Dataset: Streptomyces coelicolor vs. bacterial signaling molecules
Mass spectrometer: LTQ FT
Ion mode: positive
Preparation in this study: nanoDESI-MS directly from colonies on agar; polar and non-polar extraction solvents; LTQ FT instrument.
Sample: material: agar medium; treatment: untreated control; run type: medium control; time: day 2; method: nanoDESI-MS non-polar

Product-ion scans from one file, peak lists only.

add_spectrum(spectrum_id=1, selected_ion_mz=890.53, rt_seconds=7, mz=np.array([383.28,384.28,627.29,628.38,629.35,661.27,846.68,871.59,872.40,873.37]), h=np.array([63.5,10.2,100.0,34.8,5.2,9.3,2.5,15.9,12.5,8.5]))

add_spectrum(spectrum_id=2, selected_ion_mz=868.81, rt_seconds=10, mz=np.array([303.45,338.27,473.36,475.06,656.45,825.50,849.14,850.43,851.39]), h=np.array([2.2,100.0,2.2,11.2,2.3,4.3,4.8,11.7,18.7]))

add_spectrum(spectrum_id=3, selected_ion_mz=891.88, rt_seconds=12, mz=np.array([383.31,384.33,553.51,554.54,627.49,628.36,629.45,656.27,690.31,733.45,771.51,787.31,792.54,837.55,841.73,869.05,872.55,873.41,874.31,875.45]), h=np.array([42.8,16.4,100.0,9.7,41.3,87.5,16.8,3.1,7.3,2.7,8.2,7.1,9.2,2.8,3.1,5.6,2.7,12.5,26.1,2.8]))

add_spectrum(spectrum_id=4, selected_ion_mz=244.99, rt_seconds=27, mz=np.array([85.92,111.86,119.97,129.03,130.03,132.08,146.95,147.97,180.93,185.15,198.13,199.10,200.08,209.15,217.04,226.11,226.99,228.12,234.94,235.79]), h=np.array([23.6,13.9,8.2,6.9,5.4,2.2,69.3,11.8,10.0,2.1,2.1,4.7,2.1,2.7,17.2,33.0,100.0,13.6,3.5,7.3]))

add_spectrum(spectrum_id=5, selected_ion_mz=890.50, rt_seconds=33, mz=np.array([383.25,384.27,627.27,628.40,629.27,661.27,662.41,820.96,859.46,871.44,872.10,872.63,873.50]), h=np.array([46.5,8.7,100.0,26.3,5.9,5.2,2.4,2.5,3.3,12.6,3.7,12.1,3.3]))

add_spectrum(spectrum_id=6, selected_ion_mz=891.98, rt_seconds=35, mz=np.array([383.22,384.33,553.46,554.54,627.40,628.42,629.54,661.64,794.36,862.18,872.41,873.31,874.35]), h=np.array([47.4,21.8,62.2,18.4,34.0,100.0,20.1,3.5,3.5,3.9,7.5,45.1,35.3]))

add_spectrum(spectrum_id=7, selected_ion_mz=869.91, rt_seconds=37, mz=np.array([321.34,338.29,339.42,419.14,475.13,476.05,738.49,748.50,851.57,852.42,853.17]), h=np.array([5.3,100.0,13.4,2.3,17.7,2.7,2.3,2.1,7.0,15.3,3.9]))

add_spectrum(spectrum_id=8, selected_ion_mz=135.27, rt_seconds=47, mz=np.array([86.01,86.95,87.96,88.92,90.83,106.05,107.00,115.88,116.98,118.04,118.88]), h=np.array([54.1,20.8,33.6,11.6,7.0,4.7,13.5,53.3,14.6,2.2,100.0]))

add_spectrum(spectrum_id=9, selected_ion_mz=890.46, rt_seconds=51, mz=np.array([383.26,384.36,627.38,628.39,629.23,661.20,871.38,872.55,873.49]), h=np.array([77.3,11.2,100.0,39.3,4.1,9.9,18.6,8.8,6.8]))

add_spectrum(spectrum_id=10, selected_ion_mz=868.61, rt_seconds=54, mz=np.array([321.09,338.36,475.18,623.27,745.05,748.45,823.64,849.43,849.96,851.09]), h=np.array([3.4,100.0,16.8,3.5,7.5,17.0,2.9,27.6,7.5,3.1]))

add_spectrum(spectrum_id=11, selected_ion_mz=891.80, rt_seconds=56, mz=np.array([383.37,384.09,553.54,554.45,627.41,628.35,629.27,720.36,775.36,823.18,869.36,873.30]), h=np.array([24.1,7.0,100.0,6.4,39.8,71.6,6.7,5.7,5.5,6.2,7.1,48.8]))

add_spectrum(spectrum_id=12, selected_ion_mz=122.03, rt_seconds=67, mz=np.array([69.96,73.94,74.95,80.95,92.98,94.00,94.99,102.86,104.01,104.95]), h=np.array([12.0,32.9,66.0,3.3,25.1,19.5,17.6,100.0,20.2,45.2]))

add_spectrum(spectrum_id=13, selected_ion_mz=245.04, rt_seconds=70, mz=np.array([85.92,111.91,115.95,119.99,129.04,130.09,132.12,146.95,147.84,180.99,185.09,198.10,199.06,200.10,209.15,217.00,225.96,227.00,228.02,235.14,235.65,236.34]), h=np.array([23.5,14.3,2.1,7.0,6.2,5.2,2.6,71.3,13.9,11.9,2.8,3.0,6.0,2.1,2.4,18.0,30.7,100.0,14.1,2.5,4.2,2.5]))

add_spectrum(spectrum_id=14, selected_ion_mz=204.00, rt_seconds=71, mz=np.array([69.90,85.92,87.02,112.98,129.04,132.00,132.81,143.01,144.01,157.05,157.95,161.14,162.08,174.97,185.04,186.05,187.11]), h=np.array([25.0,88.6,11.6,23.3,4.8,46.7,2.2,41.9,4.5,29.1,22.7,3.4,2.3,6.3,100.0,42.2,15.3]))

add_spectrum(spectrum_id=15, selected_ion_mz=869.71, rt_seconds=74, mz=np.array([303.29,338.27,339.38,419.18,474.73,475.23,811.86,851.14,852.26]), h=np.array([4.8,100.0,7.4,11.1,3.9,16.2,2.1,7.6,4.1]))

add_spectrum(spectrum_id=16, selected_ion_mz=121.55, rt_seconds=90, mz=np.array([72.97,73.92,74.87,78.77,93.03,93.93,102.88,103.96,104.94]), h=np.array([3.6,23.2,57.6,3.7,25.0,20.7,100.0,3.4,8.0]))

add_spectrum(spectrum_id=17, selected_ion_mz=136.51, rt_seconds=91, mz=np.array([80.94,91.01,94.99,108.97,118.09,118.84,119.97]), h=np.array([11.8,3.6,8.5,7.8,2.1,100.0,11.1]))

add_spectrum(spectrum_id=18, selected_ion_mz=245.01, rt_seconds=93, mz=np.array([86.05,111.84,119.94,129.04,130.04,132.06,146.97,147.95,181.00,185.16,198.15,199.08,209.06,217.07,226.10,227.04,228.06,235.47,236.20]), h=np.array([20.3,15.7,7.3,7.1,5.1,3.2,74.4,11.7,11.5,2.5,3.2,4.7,2.1,17.5,33.1,100.0,11.4,4.9,2.1]))

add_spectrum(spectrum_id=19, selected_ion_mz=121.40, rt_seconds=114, mz=np.array([73.93,74.94,80.96,92.96,93.91,102.95,103.96,104.96]), h=np.array([25.0,60.3,3.2,24.2,13.8,100.0,14.3,11.9]))

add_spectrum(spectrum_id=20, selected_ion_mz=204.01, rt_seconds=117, mz=np.array([69.96,85.89,86.95,112.94,113.96,116.03,128.97,130.09,131.95,133.03,142.94,147.09,157.08,157.97,162.03,169.13,172.95,175.12,184.91,186.07,187.15]), h=np.array([11.1,72.9,5.7,16.6,3.6,6.4,2.9,2.2,61.8,2.1,30.3,5.0,24.8,12.4,3.9,2.3,2.7,13.7,100.0,37.6,10.7]))

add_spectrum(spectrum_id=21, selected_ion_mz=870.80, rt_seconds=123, mz=np.array([338.36,339.39,419.27,475.19,476.16,803.87,851.55,852.31,852.86,853.46]), h=np.array([100.0,95.9,2.1,11.9,24.5,5.6,7.6,11.5,4.5,11.8]))

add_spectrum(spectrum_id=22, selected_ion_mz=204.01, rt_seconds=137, mz=np.array([69.86,85.88,112.98,128.93,131.93,133.02,142.93,144.05,147.00,157.13,158.11,162.87,174.99,176.22,176.90,180.55,184.94,186.01,186.99]), h=np.array([9.3,65.9,16.9,4.1,51.3,4.2,31.3,3.3,3.0,24.2,4.2,3.2,5.2,5.5,2.7,2.7,100.0,32.4,4.1]))

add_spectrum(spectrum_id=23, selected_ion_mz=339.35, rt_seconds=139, mz=np.array([114.04,124.95,128.04,135.04,142.12,149.10,153.13,156.14,163.15,170.13,177.19,184.17,191.19,198.17,205.06,212.11,223.12,226.19,240.21,254.31,268.15,282.29,303.20,304.27,320.13,321.23,322.23]), h=np.array([2.0,2.1,2.7,2.2,2.5,2.3,2.1,3.4,3.4,3.1,3.3,3.9,2.4,3.8,2.0,3.9,2.0,6.0,8.9,5.4,5.1,4.4,44.3,13.2,3.2,100.0,22.9]))

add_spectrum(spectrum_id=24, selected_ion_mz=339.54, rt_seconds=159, mz=np.array([124.96,128.01,135.02,142.12,149.08,156.15,163.03,170.00,177.05,184.17,191.23,198.20,212.17,219.16,226.19,240.23,254.22,268.17,282.20,303.24,304.15,320.29,321.23,322.23]), h=np.array([2.1,2.5,2.5,2.8,5.0,2.8,3.7,4.4,2.4,4.1,2.5,5.6,5.5,2.7,5.5,6.1,6.7,5.6,4.7,44.7,14.1,2.7,100.0,24.6]))

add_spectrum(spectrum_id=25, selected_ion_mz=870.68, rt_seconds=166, mz=np.array([338.23,339.37,419.23,474.98,476.16,533.32,588.42,828.00,851.40,852.32]), h=np.array([100.0,66.7,3.6,13.4,19.0,4.1,4.9,2.0,4.0,4.5]))

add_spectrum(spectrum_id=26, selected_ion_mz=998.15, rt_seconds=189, mz=np.array([474.14,476.27,656.18,684.34,685.27,865.45,866.36,936.27,980.32,981.45,988.00]), h=np.array([8.9,3.4,16.1,100.0,40.0,3.7,3.3,4.2,9.2,3.2,3.6]))

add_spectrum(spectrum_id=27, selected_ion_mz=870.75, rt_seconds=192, mz=np.array([304.40,321.13,338.33,339.37,340.50,475.31,476.33,746.50,851.50,852.55,853.32]), h=np.array([4.1,4.5,100.0,72.0,3.2,5.7,10.3,3.6,4.0,7.5,5.5]))

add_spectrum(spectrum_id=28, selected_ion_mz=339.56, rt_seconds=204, mz=np.array([109.09,124.94,128.03,135.05,137.06,142.04,149.06,156.17,163.07,170.06,177.13,184.03,191.03,198.21,212.15,219.14,226.13,240.13,254.23,268.24,282.16,303.24,304.27,321.23,322.23]), h=np.array([2.3,2.3,2.8,2.6,2.2,3.4,4.6,3.1,3.4,4.3,3.5,3.9,2.6,5.3,4.7,2.1,7.0,6.0,5.3,4.9,4.1,48.7,16.1,100.0,28.0]))

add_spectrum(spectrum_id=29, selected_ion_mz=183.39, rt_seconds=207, mz=np.array([135.98,136.98,164.88,165.94]), h=np.array([21.8,8.9,100.0,41.2]))

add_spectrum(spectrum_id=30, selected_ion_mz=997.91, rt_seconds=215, mz=np.array([684.43,685.32,872.73,953.55,979.86,980.40]), h=np.array([100.0,27.9,5.0,5.2,9.9,11.6]))

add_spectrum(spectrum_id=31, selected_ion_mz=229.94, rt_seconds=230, mz=np.array([69.84,70.90,86.04,114.01,114.94,115.91,116.94,132.98,158.90,181.05,183.01,184.00,211.03,212.02,213.07]), h=np.array([64.4,3.0,6.2,4.2,9.2,100.0,5.5,2.3,12.2,11.3,23.9,18.5,15.7,24.5,10.3]))

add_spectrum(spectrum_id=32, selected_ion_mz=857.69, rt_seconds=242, mz=np.array([392.91,500.18,588.27,643.27,684.18,738.50,838.47,839.72,840.46,845.18]), h=np.array([6.0,5.4,7.0,23.6,5.6,18.5,41.2,100.0,32.8,5.8]))

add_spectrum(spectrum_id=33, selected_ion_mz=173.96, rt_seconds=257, mz=np.array([59.95,69.97,71.88,84.00,86.05,86.95,104.86,113.96,116.03,117.04,118.09,126.95,128.00,129.02,129.99,131.06,132.23,145.10,147.01,148.00,151.09,155.07,155.98,157.00,158.03,165.02]), h=np.array([23.1,55.8,16.5,3.0,17.7,19.2,5.9,84.5,95.3,5.8,3.3,27.5,66.4,12.6,34.4,41.7,8.8,23.6,33.7,2.6,8.9,40.5,42.4,100.0,49.5,34.6]))

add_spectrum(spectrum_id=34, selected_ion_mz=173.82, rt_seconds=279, mz=np.array([69.90,71.88,83.95,86.01,86.91,105.04,112.08,113.92,115.99,116.96,127.06,127.98,129.13,129.94,130.96,132.10,140.95,144.05,145.09,146.13,147.13,151.82,155.04,156.06,157.00,164.06,165.14]), h=np.array([83.1,39.0,10.7,26.9,13.6,10.7,16.6,98.6,100.0,8.1,68.2,81.8,36.7,27.2,63.1,23.2,9.7,10.3,39.8,8.5,13.0,4.6,92.4,98.7,27.7,26.7,23.5]))

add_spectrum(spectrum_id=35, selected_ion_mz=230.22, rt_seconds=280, mz=np.array([69.90,70.89,85.91,114.03,114.99,115.94,116.99,132.88,158.96,181.07,182.98,184.00,211.07,212.03,213.03]), h=np.array([61.4,3.2,6.7,4.4,10.1,100.0,5.9,3.0,11.8,9.2,23.5,18.1,14.9,26.1,16.1]))

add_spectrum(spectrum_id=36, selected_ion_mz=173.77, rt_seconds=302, mz=np.array([69.91,71.95,85.95,86.95,95.00,100.73,104.95,112.01,113.94,116.03,116.96,126.97,128.02,129.04,131.05,132.00,141.04,143.09,145.01,145.91,147.02,150.14,155.02,155.98,157.05,164.11,165.09]), h=np.array([59.6,27.1,7.7,22.4,3.1,3.8,7.8,15.9,89.5,45.2,7.9,57.3,100.0,18.0,44.8,11.4,7.8,4.2,17.4,19.1,11.9,8.3,63.5,72.4,18.6,26.9,52.0]))

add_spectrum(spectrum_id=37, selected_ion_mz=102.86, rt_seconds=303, mz=np.array([55.89,71.99,73.87,74.85,83.82,84.92]), h=np.array([52.6,5.4,100.0,2.2,95.7,12.7]))

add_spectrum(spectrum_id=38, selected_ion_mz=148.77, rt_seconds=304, mz=np.array([101.93,130.01,130.89]), h=np.array([15.5,100.0,11.6]))

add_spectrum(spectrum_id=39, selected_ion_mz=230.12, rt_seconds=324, mz=np.array([69.86,70.84,85.93,113.99,114.95,115.93,116.98,141.07,158.89,181.00,183.05,183.98,211.01,211.98,213.01]), h=np.array([58.9,2.9,5.7,2.1,7.8,100.0,4.7,2.2,11.4,9.8,20.4,16.0,12.4,24.5,12.1]))

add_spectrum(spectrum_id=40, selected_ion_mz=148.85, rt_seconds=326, mz=np.array([101.86,130.04,130.97]), h=np.array([15.3,100.0,11.3]))

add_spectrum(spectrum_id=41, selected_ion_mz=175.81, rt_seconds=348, mz=np.array([59.88,71.99,111.97,114.01,115.94,128.99,129.94,156.94,157.98,159.00]), h=np.array([41.1,3.3,2.6,2.7,28.0,12.0,21.5,100.0,66.3,8.6]))

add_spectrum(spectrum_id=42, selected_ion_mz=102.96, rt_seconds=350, mz=np.array([55.91,56.90,71.96,73.87,74.93,83.88,84.94]), h=np.array([40.1,5.6,4.0,100.0,7.5,62.8,9.6]))

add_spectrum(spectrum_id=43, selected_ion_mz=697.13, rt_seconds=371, mz=np.array([311.32,454.36,483.32,535.09,568.55,592.36,594.55,597.14,598.41,604.64,631.27,653.50,677.36,677.91,678.43,679.36,680.27,681.09]), h=np.array([7.5,10.3,9.3,3.5,3.4,2.8,2.8,8.8,6.3,2.9,3.2,22.1,2.8,25.6,27.2,100.0,19.9,2.9]))

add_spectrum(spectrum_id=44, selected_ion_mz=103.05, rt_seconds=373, mz=np.array([55.86,56.91,59.95,71.96,73.87,74.95,83.80,84.99]), h=np.array([32.8,2.3,5.2,3.8,100.0,6.6,85.2,15.8]))

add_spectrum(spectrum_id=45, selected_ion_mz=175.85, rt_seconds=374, mz=np.array([59.82,71.85,111.93,114.03,115.91,117.04,128.98,129.94,157.03,158.02,158.95]), h=np.array([40.1,4.0,2.9,2.2,29.6,2.1,15.9,24.0,100.0,66.2,10.4]))

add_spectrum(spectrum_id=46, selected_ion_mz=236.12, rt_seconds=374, mz=np.array([69.90,109.93,111.05,137.89,162.03,163.01,165.96,167.07,189.95,191.04,207.02,208.02,209.12,217.05,218.06,227.84]), h=np.array([6.5,40.7,2.9,10.8,49.8,6.0,100.0,9.0,17.3,6.4,55.7,7.5,2.3,23.0,11.9,3.6]))

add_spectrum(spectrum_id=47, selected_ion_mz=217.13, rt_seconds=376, mz=np.array([94.91,108.93,121.01,123.07,133.22,137.00,138.04,144.02,147.09,148.08,148.97,149.96,161.02,172.10,174.14,175.09,176.08,188.18,189.11,190.04,199.07,199.95]), h=np.array([6.3,14.3,7.0,18.2,3.3,65.6,4.7,16.2,10.7,5.9,100.0,14.0,7.8,6.5,3.3,14.9,6.1,5.3,35.1,60.7,35.3,53.2]))

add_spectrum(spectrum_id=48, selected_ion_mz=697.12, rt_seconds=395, mz=np.array([311.28,414.22,454.23,542.27,553.55,568.32,581.82,597.36,620.23,653.48,654.18,666.40,677.54,678.45,679.31,680.29,681.00]), h=np.array([20.2,7.3,7.5,3.0,2.8,5.9,3.1,14.1,7.0,15.4,13.2,6.7,10.5,62.3,100.0,27.0,2.8]))

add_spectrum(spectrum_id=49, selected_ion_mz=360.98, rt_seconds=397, mz=np.array([132.04,147.04,148.01,166.04,175.12,212.97,214.16,217.20,227.10,228.13,229.05,230.24,244.98,246.15,282.03,300.01,310.66,342.11,343.19,343.99,348.12,350.95]), h=np.array([6.5,3.3,3.0,3.6,2.1,6.1,4.9,2.7,2.5,2.6,22.9,2.3,100.0,14.2,2.9,2.2,2.3,18.4,9.6,4.7,2.7,3.0]))

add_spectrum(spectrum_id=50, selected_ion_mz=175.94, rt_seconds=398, mz=np.array([59.87,71.95,112.05,114.03,115.88,129.09,129.97,156.94,157.94,158.93]), h=np.array([36.7,4.4,2.0,2.2,28.4,12.1,20.6,100.0,67.6,8.7]))

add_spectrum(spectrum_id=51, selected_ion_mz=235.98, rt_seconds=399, mz=np.array([69.87,109.97,111.05,137.88,162.05,163.06,165.93,166.92,189.93,190.97,207.04,208.07,217.07,218.04,227.83]), h=np.array([6.8,43.6,3.3,12.7,51.3,5.7,100.0,7.7,19.5,7.5,61.7,7.6,25.0,12.2,2.3]))
